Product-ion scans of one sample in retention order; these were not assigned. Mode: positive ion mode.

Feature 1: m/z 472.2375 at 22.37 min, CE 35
Dominant (>60%): m/z 264.1434
Major (25-60%): m/z 295.1144
Minor (5-25%): m/z 174.0625,293.9308,302.1561,339.7219,426.4724
Trace (<5%): m/z 323.1212,454.1827

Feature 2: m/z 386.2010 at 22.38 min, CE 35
Dominant (>60%): m/z 294.8755,340.3049
Major (25-60%): m/z 296.2765,322.9294,368.3534
Minor (5-25%): m/z 115.0126,174.9731,194.0721,200.8358,214.1817,239.7448,240.8998,298.1917,310.8312,314.3647,321.7614,324.6735,325.8967,342.2290,345.0123,348.7614,369.3293,371.4526
Trace (<5%): m/z 147.1460,208.8055,277.1817,285.9165,358.1628

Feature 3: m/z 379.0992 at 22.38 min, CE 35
Dominant (>60%): m/z 247.0900
Major (25-60%): m/z 314.1179,333.3687,361.2249,369.7561
Minor (5-25%): m/z 129.1694,230.8563,233.2095,248.0384,252.0626,255.9080,261.1990,264.7826,267.2036,276.0707,278.1871,291.1591,305.3004,319.8101,323.3775,332.0400,335.0701,338.2784,343.1898,344.2470,349.0172,354.9371,360.4353

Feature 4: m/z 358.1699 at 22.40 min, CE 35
Dominant (>60%): m/z 294.9467
Major (25-60%): m/z 258.8148,340.7611
Minor (5-25%): m/z 115.0327,208.9168,294.2451,339.8465

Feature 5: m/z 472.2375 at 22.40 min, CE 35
Dominant (>60%): m/z 264.1950
Major (25-60%): m/z 258.8893
Minor (5-25%): m/z 174.1328,221.1034,294.9747,339.3937,340.1135,368.0466,426.1423,454.4637
Trace (<5%): m/z 322.9570,377.9242,424.9045,427.2289

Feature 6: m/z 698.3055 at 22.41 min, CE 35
Dominant (>60%): m/z 506.3616,582.4431,597.8801
Major (25-60%): m/z 381.2092
Minor (5-25%): m/z 477.8423

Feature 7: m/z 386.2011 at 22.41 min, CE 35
Dominant (>60%): m/z 294.9115
Major (25-60%): m/z 340.3462,341.2170,368.2319
Minor (5-25%): m/z 125.0295,133.0035,178.2282,205.8670,223.8770,241.1097,254.0884,292.8860,304.0328,314.2396,323.1822,367.3029,376.8390

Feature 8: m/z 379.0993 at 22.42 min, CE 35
Dominant (>60%): m/z 247.0908,361.2907
Major (25-60%): m/z 305.1312,333.0372
Minor (5-25%): m/z 137.1575,210.0123,231.2152,233.2074,255.0173,264.8334,289.0276,311.2628,314.2936,316.1580,319.1105,324.3275,331.3625,334.1528,335.1364,338.1843,360.2480,369.2856,370.3589
Trace (<5%): m/z 152.9593,294.0959,321.2653

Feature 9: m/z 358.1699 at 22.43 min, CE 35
Dominant (>60%): m/z 294.8286
Major (25-60%): m/z 258.8582,340.7424
Minor (5-25%): m/z 114.9130,208.8618,339.7357
Trace (<5%): m/z 257.9095

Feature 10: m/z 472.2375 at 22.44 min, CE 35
Dominant (>60%): m/z 264.2533
Major (25-60%): m/z 295.0698
Minor (5-25%): m/z 174.1081,241.1247,259.0725,339.9953,340.9741,368.0739,406.1226,426.1294,453.1143,454.2095

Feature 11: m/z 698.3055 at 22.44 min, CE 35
Dominant (>60%): m/z 395.3475,399.7659,526.4112,566.8870
Major (25-60%): m/z 290.7885,349.3289,536.0959,580.9623
Minor (5-25%): m/z 680.5508

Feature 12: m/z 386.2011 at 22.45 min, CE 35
Dominant (>60%): m/z 294.9935
Major (25-60%): m/z 258.9954,294.2359,340.1617,342.0286,368.0733
Minor (5-25%): m/z 114.9603,133.0512,178.2129,179.0401,225.2436,236.9669,241.0531,281.9600,296.3661,297.8353,299.9525,312.1169,313.9505,319.6792,322.0647,323.1465,325.1952,326.2281,341.3329,369.0734,377.3777
Trace (<5%): m/z 285.9456

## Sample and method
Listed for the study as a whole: Petroselinum crispum, blank sample
Instrument: LTQ-FT (Thermo Fisher Scientific)
Sample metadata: treatment: cultivation shelf grown, 34S labeled; cultivar: Paramount; tissue: root
Dataset: LC-MS analysis of parsley
Repository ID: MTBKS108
